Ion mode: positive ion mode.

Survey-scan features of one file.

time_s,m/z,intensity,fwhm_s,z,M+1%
954,688.677,4.8e1,6,-,-
954,572.511,4.7e1,14,-,-
954,687.673,2.4e1,4,-,-
954,559.491,2.3e1,3,-,-
954,458.464,1.5e1,5,-,-
954,678.680,5.9e1,8,-,-
954,626.563,4.2e1,6,-,-
954,661.647,3.9e1,6,-,-
954,587.531,3.3e1,6,-,-
954,413.278,2.9e1,5,-,-
954,443.332,2.8e1,4,-,-
954,493.459,1.6e1,3,-,-
954,713.679,1.2e1,4,-,-
955,629.592,3.0e1,6,-,-
955,384.336,2.9e1,5,-,-
955,413.270,2.6e1,5,-,-
955,533.485,2.5e1,11,-,-
955,313.245,2.5e1,6,-,-
955,603.572,4.1e1,6,-,-
955,145.952,3.6e1,6,-,-
955,673.629,3.2e1,6,-,-
955,519.469,3.0e1,5,-,-
955,470.474,2.4e1,6,-,-
955,699.661,1.6e1,3,-,-
955,695.754,1.6e1,5,-,-
955,365.105,1.4e1,5,-,-
956,338.345,5.4e1,8,-,-
956,583.591,4.8e1,7,-,-
956,509.488,3.2e1,7,-,-
956,436.363,2.3e1,5,-,-
956,671.635,2.1e1,4,-,-
956,507.473,1.9e1,5,-,-
956,595.597,5.9e1,13,-,-
956,525.518,4.9e1,21,-,-
956,639.668,4.2e1,7,-,-
956,677.666,3.7e1,7,-,-
956,613.535,2.9e1,3,-,-
956,399.311,2.7e1,9,-,-
956,101.963,1.2e1,7,-,-
957,593.577,6.8e1,7,-,-
957,498.498,5.6e1,25,-,-
957,642.592,5.3e1,4,-,-
957,617.581,4.6e1,24,-,-
957,589.548,4.5e1,18,-,-
957,186.983,3.5e1,7,-,-
957,665.672,3.1e1,4,-,-
957,710.634,2.4e1,4,-,-
957,529.244,1.7e1,3,-,-
957,226.951,6.3e1,6,-,-
957,656.617,5.6e1,6,-,-
957,537.517,4.9e1,8,-,-
957,637.643,4.8e1,7,-,-
957,500.520,2.8e1,9,-,-
957,613.652,2.2e1,3,-,-
957,100.010,2.1e1,5,-,-
957,101.505,1.5e1,3,-,-
957,515.533,1.2e1,4,-,-
958,441.316,5.9e1,8,-,-
958,539.537,5.4e1,11,-,-
958,670.634,4.7e1,6,-,-
958,142.993,2.3e1,22,-,-
958,243.887,1.9e1,4,-,-
958,605.582,6.4e1,12,-,-
958,642.607,5.2e1,5,-,-
958,631.587,4.7e1,8,-,-
958,497.483,2.5e1,6,-,-
958,742.721,2.2e1,4,-,-
958,105.955,1.2e1,3,-,-
959,546.504,5.4e1,5,-,-
959,672.652,4.6e1,6,-,-
959,645.608,4.2e1,5,-,-
959,667.694,3.3e1,5,-,-
959,717.706,2.0e1,4,-,-
959,110.019,1.7e1,9,-,-
959,713.667,1.6e1,7,-,-
959,141.949,1.2e1,3,-,-
959,586.531,5.0e1,10,-,-
959,692.697,4.8e1,6,-,-
959,704.699,4.4e1,8,-,-
959,625.642,3.7e1,10,-,-
959,716.712,3.3e1,5,-,-
959,468.457,2.7e1,10,-,-
960,670.621,5.0e1,4,-,-
960,547.503,3.2e1,9,-,-
960,545.491,2.5e1,11,-,-
960,566.880,2.1e1,4,-,-
960,101.009,1.3e1,11,-,-
960,600.550,5.6e1,6,-,-
960,598.622,4.5e1,5,-,-
960,482.469,4.4e1,4,-,-
960,145.958,3.3e1,8,-,-
960,675.639,3.2e1,6,-,-
960,113.012,2.8e1,4,-,-
960,464.426,1.5e1,4,-,-
960,115.965,1.2e1,6,-,-
961,593.590,6.5e1,3,-,-
961,621.612,6.5e1,17,-,-
961,555.556,5.8e1,3,-,-
961,680.717,4.3e1,4,-,-
961,182.966,4.2e1,2,-,-
961,146.983,4.1e1,9,-,-
961,511.495,2.9e1,3,-,-
961,470.468,2.6e1,4,-,-
961,487.361,2.6e1,8,-,-
961,486.494,2.5e1,7,-,-
961,102.091,1.5e1,4,-,-
961,469.458,1.2e1,6,-,-
961,676.668,6.3e1,4,-,-
961,553.546,6.2e1,12,-,-
961,635.632,5.3e1,3,-,-
961,586.541,5.0e1,5,-,-
961,668.614,3.8e1,7,-,-
961,684.639,3.3e1,6,-,-
961,527.537,2.8e1,12,-,-
961,136.024,1.7e1,4,-,-
962,520.478,6.3e1,5,1,44
962,678.687,5.5e1,7,-,-
962,111.522,4.6e1,10,-,-
962,696.650,3.3e1,9,-,-
962,730.710,3.1e1,5,-,-
962,718.699,2.9e1,5,-,-
962,728.712,2.6e1,4,-,-
962,607.589,6.7e1,3,-,-
962,560.521,5.9e1,4,-,-
962,686.645,5.4e1,13,-,-
962,549.516,4.6e1,22,-,-
962,544.486,3.7e1,3,-,-
962,103.955,2.4e1,3,-,-
962,802.793,1.3e1,4,-,-
963,628.570,4.9e1,7,-,-
963,397.291,4.8e1,9,-,-
963,556.572,4.4e1,6,1,53
963,649.631,3.9e1,3,-,-
963,484.483,3.7e1,9,-,-
963,141.958,2.6e1,3,-,-
963,545.471,1.9e1,5,-,-
963,485.495,1.5e1,4,-,-
963,457.326,1.3e1,5,-,-
963,664.661,6.9e1,3,-,-
963,658.617,6.4e1,21,-,-
963,676.673,5.9e1,10,-,-
963,635.622,5.2e1,2,-,-
963,547.494,3.5e1,5,-,-
963,629.581,3.4e1,8,-,-
963,559.499,3.0e1,4,-,-
963,653.680,3.0e1,6,-,-
963,671.611,2.2e1,5,-,-
963,575.409,1.9e1,3,-,-
964,565.543,6.7e1,10,-,-
964,143.959,5.9e1,10,-,-
964,184.985,5.7e1,6,-,-
964,558.498,5.0e1,7,-,-
964,583.606,4.3e1,5,-,-
964,670.629,3.9e1,7,-,-
964,601.552,3.6e1,8,-,-
964,383.303,3.5e1,7,-,-
964,514.531,3.1e1,4,-,-
964,483.471,2.4e1,5,-,-
964,507.474,1.8e1,5,-,-
964,469.931,1.6e1,8,-,-
964,563.533,5.3e1,9,-,-
964,430.913,4.3e1,10,-,-
964,223.989,2.2e1,17,-,-
965,664.674,6.9e1,5,-,-
965,546.499,5.3e1,15,-,-
965,555.571,4.9e1,3,-,-
965,532.477,4.5e1,7,-,-
965,541.542,3.8e1,10,-,-
965,651.650,3.5e1,4,-,-
965,186.979,2.5e1,7,-,-
965,519.454,1.9e1,5,-,-
965,478.440,1.9e1,6,-,-
966,510.493,6.6e1,4,-,-
966,617.577,4.8e1,5,-,-
966,651.664,4.1e1,7,-,-
966,643.601,3.2e1,8,-,-
966,698.650,2.9e1,8,-,-
966,703.678,2.4e1,5,-,-
966,725.662,1.5e1,4,-,-
966,605.577,6.8e1,19,-,-
966,572.520,5.4e1,10,-,-
966,569.583,5.3e1,5,-,-
966,603.560,5.0e1,17,-,-
966,600.557,4.9e1,6,-,-
966,362.929,3.2e1,4,-,-
966,585.513,2.4e1,4,-,-
966,100.009,2.1e1,6,-,-
966,702.863,1.9e1,4,-,-
966,115.088,1.5e1,4,-,-
967,647.632,4.5e1,10,-,-
967,584.609,4.2e1,4,-,-
967,706.720,3.8e1,7,-,-
967,506.476,3.8e1,4,-,-
967,708.713,2.6e1,6,-,-
967,101.506,1.2e1,2,-,-
967,614.560,6.4e1,14,-,-
967,635.629,6.1e1,10,-,-
967,528.532,3.9e1,3,-,-
967,556.579,3.8e1,6,-,-
967,561.515,3.6e1,9,-,-
967,486.507,2.3e1,6,-,-
968,537.511,5.3e1,17,-,-
968,664.663,7.0e1,8,-,-
968,558.506,4.0e1,4,-,-
968,700.671,3.8e1,4,-,-
968,470.466,2.9e1,5,-,-
968,341.267,2.4e1,19,-,-
968,507.271,2.2e1,4,-,-
968,454.444,2.0e1,4,-,-
968,429.308,1.5e1,4,-,-
968,401.928,1.2e1,5,-,-
969,615.571,4.4e1,4,-,-
969,665.657,4.1e1,7,-,-
969,397.289,2.6e1,5,-,-
969,685.639,2.1e1,7,-,-
969,483.465,2.1e1,6,-,-
969,740.686,1.9e1,10,-,-
969,600.546,5.5e1,9,-,-
969,728.706,2.8e1,5,-,-
969,691.686,2.7e1,5,-,-
969,474.407,1.2e1,4,-,-
970,565.544,6.4e1,5,-,-
970,560.520,6.3e1,7,-,-
970,687.653,2.4e1,5,-,-
970,129.988,2.3e1,9,-,-
970,441.307,2.1e1,3,-,-
970,628.578,5.6e1,11,-,-
970,609.613,5.4e1,8,-,-
970,702.690,5.0e1,13,-,-
970,680.680,3.8e1,7,-,-
970,100.013,1.3e1,6,-,-
971,642.593,5.9e1,3,-,-
971,551.539,5.4e1,5,-,-
971,563.526,4.9e1,4,-,-
971,675.654,3.8e1,13,-,-
971,770.801,2.1e1,5,-,-
971,421.336,1.6e1,9,-,-
971,510.502,6.8e1,18,1,48
971,617.575,5.5e1,5,-,-
971,690.694,5.4e1,6,-,-
971,637.639,5.1e1,7,-,-
971,702.674,4.8e1,4,-,-
971,337.334,3.2e1,4,-,-
971,511.495,3.0e1,7,-,-
971,694.703,3.0e1,4,-,-
971,145.961,2.8e1,3,-,-
971,498.888,2.3e1,5,-,-
971,707.714,2.2e1,9,-,-
971,458.468,1.5e1,6,-,-
971,170.092,1.3e1,4,-,-
972,553.548,5.7e1,7,-,-
972,684.651,3.5e1,10,-,-
972,102.086,2.8e1,12,-,-
972,707.481,1.7e1,4,-,-
972,619.595,6.3e1,41,-,-
972,672.638,5.5e1,8,-,-
972,603.570,5.3e1,4,-,-
972,631.596,4.6e1,7,-,-
972,542.565,4.3e1,6,-,-
973,649.640,5.6e1,12,-,-
973,609.621,5.1e1,5,-,-
973,532.480,5.0e1,11,-,-
973,656.605,5.0e1,17,1,66
973,601.546,3.9e1,12,-,-
973,689.675,3.6e1,8,-,-
973,587.520,3.3e1,3,-,-
973,679.692,3.1e1,5,-,-
973,514.538,3.0e1,5,-,-
973,112.517,2.5e1,11,-,-
973,355.281,2.0e1,5,-,-
973,696.643,2.0e1,6,-,-
973,658.624,6.9e1,15,-,-
973,520.484,5.5e1,16,-,-
973,140.996,4.2e1,4,-,-
973,573.519,2.9e1,11,-,-
973,712.676,2.6e1,4,-,-
973,182.963,2.0e1,5,-,-
973,731.714,1.5e1,4,-,-
973,301.146,1.3e1,3,-,-
974,595.592,5.1e1,4,-,-
974,589.543,4.7e1,3,-,-
974,700.663,3.5e1,7,-,-
974,720.726,2.9e1,4,-,-
974,698.680,2.5e1,5,-,-
974,756.729,2.0e1,4,-,-
974,674.649,5.9e1,5,-,-
974,569.585,5.6e1,5,-,-
974,704.707,4.9e1,6,-,-
974,584.505,3.9e1,7,-,-
974,470.475,2.4e1,3,-,-
975,621.613,6.8e1,11,-,-
975,572.513,4.8e1,8,-,-
975,139.986,4.7e1,8,-,-
975,698.665,3.2e1,7,-,-
975,639.654,2.8e1,5,-,-
975,530.475,2.7e1,4,-,-
975,685.437,2.3e1,7,-,-
975,724.667,2.3e1,5,-,-
975,498.907,1.9e1,3,-,-
975,100.010,1.2e1,4,-,-
975,581.582,6.9e1,9,-,-
975,666.686,6.2e1,7,-,-
975,547.499,3.6e1,6,-,-
975,509.488,3.2e1,10,-,-
975,399.312,2.8e1,5,-,-
976,565.555,6.8e1,8,-,-
976,567.567,6.4e1,6,-,-
976,539.535,5.5e1,14,-,-
976,584.615,3.6e1,4,-,-
976,535.491,3.5e1,8,-,-
976,186.979,1.9e1,9,-,-
976,692.696,5.6e1,13,-,-
976,672.631,5.4e1,4,-,-
976,583.589,4.9e1,9,-,-
976,434.323,2.5e1,5,-,-
977,600.550,5.7e1,11,-,-
977,623.617,5.0e1,5,-,-
977,692.707,4.9e1,5,-,-
977,656.615,4.6e1,7,-,-
977,637.654,3.2e1,4,-,-
977,362.927,2.9e1,4,-,-
977,149.934,1.8e1,7,-,-
977,652.671,6.5e1,13,-,-
977,546.498,6.5e1,13,-,-
977,647.622,4.6e1,3,-,-
977,518.464,3.1e1,5,-,-
977,754.702,1.9e1,5,-,-
977,493.456,1.7e1,3,-,-
977,136.024,1.5e1,5,-,-
977,766.730,1.2e1,8,-,-
978,522.495,6.8e1,3,-,-
978,595.605,6.4e1,4,-,-
978,555.567,4.9e1,11,-,-
978,338.339,4.4e1,3,-,-
978,525.526,4.2e1,6,-,-
978,494.470,4.2e1,15,-,-
978,613.542,3.1e1,7,-,-
978,714.678,2.9e1,6,-,-
978,705.705,2.3e1,5,-,-
978,685.647,2.1e1,6,-,-
978,557.465,2.0e1,3,-,-
978,102.090,2.0e1,8,-,-
978,515.533,1.5e1,6,-,-
978,541.552,4.4e1,8,-,-
978,129.990,2.8e1,12,-,-
978,566.887,2.3e1,4,-,-
978,719.713,2.2e1,3,-,-
978,702.865,1.7e1,5,-,-
979,633.608,5.4e1,13,-,-
979,690.684,5.2e1,11,-,-
979,628.577,5.1e1,8,-,-
979,519.461,2.7e1,6,-,-
979,701.665,2.7e1,6,-,-
979,112.519,1.2e1,6,-,-
979,614.556,6.6e1,9,-,-
979,658.624,6.3e1,4,-,-
979,635.621,5.1e1,7,-,-
979,336.322,1.7e1,7,-,-
980,593.577,6.8e1,16,-,-
980,684.639,3.5e1,13,-,-
980,676.671,7.0e1,12,-,-
980,560.517,5.7e1,17,-,-
980,663.652,4.7e1,7,-,-
980,139.988,3.6e1,9,-,-
980,399.307,3.4e1,3,-,-
980,544.477,3.2e1,8,-,-
980,570.486,2.6e1,4,-,-
980,102.080,2.0e1,3,-,-
980,421.330,1.8e1,5,-,-
981,569.581,5.2e1,11,-,-
981,537.523,4.1e1,5,-,-
981,597.618,4.0e1,5,-,-
981,514.528,3.6e1,11,-,-
981,696.655,2.8e1,3,-,-
981,511.512,2.7e1,4,-,-
981,140.995,2.6e1,5,-,-
981,746.763,1.7e1,6,-,-
981,650.644,7.0e1,5,-,-
981,265.965,5.4e1,6,-,-
981,712.681,2.7e1,5,-,-
981,407.335,2.2e1,4,-,-
982,628.589,5.0e1,5,-,-
982,718.716,3.4e1,6,-,-
982,668.610,3.4e1,6,-,-
982,115.086,3.0e1,7,-,-
982,487.365,3.0e1,5,-,-
982,504.445,2.0e1,4,-,-
982,365.106,1.5e1,4,-,-
982,589.544,5.1e1,5,-,-
982,556.568,4.4e1,4,-,-
982,587.528,3.2e1,4,-,-
982,498.893,2.7e1,4,-,-
982,613.532,2.0e1,3,-,-
983,105.955,1.6e1,9,-,-
983,489.409,1.2e1,3,-,-
983,631.597,4.9e1,4,-,-
983,649.639,4.9e1,4,-,-
983,603.559,4.8e1,5,-,-
983,441.351,4.4e1,7,-,-
983,546.504,4.2e1,8,-,-
